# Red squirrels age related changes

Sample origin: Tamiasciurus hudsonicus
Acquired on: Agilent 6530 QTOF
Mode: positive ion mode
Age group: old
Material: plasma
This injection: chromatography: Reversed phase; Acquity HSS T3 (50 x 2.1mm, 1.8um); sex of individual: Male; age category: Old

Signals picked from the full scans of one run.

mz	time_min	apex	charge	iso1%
333.244	22.10	3.2e3	1	29
425.361	22.10	3.2e3	-	-
415.292	22.10	3.1e3	-	-
335.249	22.10	3.0e3	-	-
978.638	22.11	9.5e3	-	-
422.303	22.11	6.1e3	-	-
436.770	22.11	5.3e3	-	-
600.279	22.11	3.2e3	-	-
288.633	22.11	1.5e4	2	29
512.417	22.11	1.3e4	1	31
289.631	22.11	6.5e3	1	23
287.633	22.11	6.0e3	2	28
287.131	22.11	4.0e3	-	-
604.292	22.11	3.9e3	-	-
548.300	22.12	1.8e4	2	51
807.964	22.12	8.9e3	1	73
801.985	22.12	8.7e3	2	80
546.794	22.12	5.1e3	-	-
806.963	22.12	4.4e3	2	67
547.801	22.12	4.0e3	-	-
809.460	22.12	3.8e3	2	67
810.978	22.13	9.2e3	2	93
819.966	22.13	3.7e3	2	95
560.300	22.16	5.3e3	2	60
822.977	22.16	3.6e3	2	91
551.313	22.16	1.3e4	2	62
561.396	22.16	1.2e4	1	33
556.440	22.16	4.1e3	-	-
563.813	22.16	3.3e3	2	45
590.324	22.17	8.8e3	-	-
955.581	22.17	5.3e3	1	56
300.635	22.17	3.1e3	-	-
973.627	22.18	1.9e4	1	56
377.236	22.18	1.3e4	1	23
979.584	22.18	5.7e3	-	-
269.247	22.18	5.4e3	1	25
605.423	22.18	5.3e3	1	36
789.967	22.18	4.0e3	2	89
530.793	22.18	3.4e3	-	-
527.307	22.19	2.0e4	2	36
399.220	22.19	1.5e4	1	28
524.281	22.19	1.5e4	-	-
499.349	22.19	6.7e3	-	-
786.977	22.19	6.1e3	2	83
536.300	22.19	4.8e3	2	59
766.467	22.19	3.0e3	-	-
506.300	22.19	3.0e3	-	-
534.353	22.20	9.3e3	-	-
515.313	22.20	8.0e3	2	56
995.619	22.20	5.8e3	1	69
536.305	22.20	5.0e3	2	57
417.781	22.20	4.8e3	-	-
774.978	22.20	4.6e3	2	91
777.968	22.20	4.5e3	-	-
265.253	22.20	4.5e3	1	25
297.147	22.20	3.7e3	-	-
535.336	22.20	3.6e3	-	-
556.336	22.21	3.6e3	-	-
339.223	22.21	3.3e3	-	-
970.633	22.21	3.0e3	-	-
454.295	22.21	1.2e4	1	32
280.151	22.21	8.8e3	-	-
429.780	22.21	4.2e3	2	58
530.321	22.22	1.5e4	-	-
373.236	22.22	6.9e3	-	-
463.304	22.22	6.3e3	-	-
410.259	22.22	4.2e3	-	-
249.149	22.23	1.2e4	-	-
507.330	22.23	8.4e3	-	-
353.175	22.23	4.0e3	-	-
551.354	22.24	9.4e3	-	-
303.199	22.24	8.7e3	-	-
480.340	22.24	5.1e3	1	50
461.779	22.24	4.3e3	-	-
421.293	22.24	3.0e3	-	-
415.319	22.25	1.7e4	1	28
331.231	22.25	1.3e4	1	25
437.306	22.25	9.2e3	-	-
292.655	22.25	7.7e3	-	-
99.969	22.25	7.3e3	-	-
186.981	22.25	6.5e3	-	-
475.307	22.25	6.1e3	-	-
305.246	22.25	5.2e3	-	-
293.231	22.25	5.1e3	-	-
371.262	22.25	3.7e3	-	-
870.519	22.25	3.6e3	1	66
438.301	22.25	3.3e3	-	-
297.243	22.25	3.1e3	-	-
143.959	22.26	2.1e4	-	-
84.960	22.26	2.0e4	-	-
382.295	22.26	1.8e4	1	27
184.986	22.26	1.7e4	-	-
485.325	22.26	1.2e4	1	32
309.240	22.26	9.2e3	1	20
595.382	22.26	8.8e3	1	38
403.219	22.26	8.3e3	-	-
145.955	22.26	8.0e3	-	-
333.242	22.26	7.9e3	1	28
141.960	22.26	7.1e3	-	-
421.191	22.26	5.1e3	-	-
